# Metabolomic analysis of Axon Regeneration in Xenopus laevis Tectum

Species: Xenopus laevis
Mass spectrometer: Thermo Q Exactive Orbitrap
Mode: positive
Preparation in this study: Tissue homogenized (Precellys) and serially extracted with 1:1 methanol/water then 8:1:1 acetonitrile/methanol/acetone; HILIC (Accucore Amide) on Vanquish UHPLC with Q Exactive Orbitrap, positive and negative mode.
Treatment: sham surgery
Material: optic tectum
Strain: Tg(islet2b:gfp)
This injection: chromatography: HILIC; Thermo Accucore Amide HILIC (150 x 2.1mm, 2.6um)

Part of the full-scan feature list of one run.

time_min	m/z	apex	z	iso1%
0.15	91.0542	5.2e4	-	-
0.15	569.3436	4.9e4	-	-
0.15	70.0486	4.9e4	-	-
0.15	231.0986	4.0e4	-	-
0.15	597.3375	3.8e4	-	-
0.15	481.2916	3.6e4	-	-
0.15	508.3196	3.5e4	-	-
0.15	178.1068	3.5e4	-	-
0.15	141.0654	2.7e4	-	-
0.18	321.2914	6.5e4	-	-
0.18	108.0575	5.6e4	-	-
0.18	449.2854	4.6e4	-	-
0.18	331.2078	4.2e4	-	-
0.18	197.2087	3.9e4	-	-
0.18	183.1617	3.7e4	-	-
0.18	320.3147	3.0e4	-	-
0.18	789.4044	2.5e4	-	-
0.20	258.3057	4.4e4	-	-
0.20	793.5538	4.2e4	-	-
0.20	214.2522	3.6e4	-	-
0.20	133.1049	3.5e4	-	-
0.20	354.2835	3.4e4	-	-
0.20	105.0448	2.9e4	-	-
0.22	306.2628	2.8e4	-	-
0.22	163.1224	2.6e4	-	-
0.25	192.1588	2.2e4	-	-
0.27	83.0810	3.9e4	-	-
0.27	90.0553	3.6e4	-	-
0.27	117.0909	3.1e4	-	-
0.27	235.1532	3.0e4	-	-
0.27	279.2713	2.9e4	-	-
0.29	84.0669	4.9e4	-	-
0.29	112.0757	2.6e4	-	-
0.31	344.3259	2.7e4	-	-
0.31	832.5812	2.7e4	-	-
0.31	178.1585	2.5e4	-	-
0.31	200.1638	2.5e4	-	-
0.31	192.1224	2.4e4	-	-
0.31	123.0996	2.3e4	-	-
0.36	81.0465	7.8e4	-	-
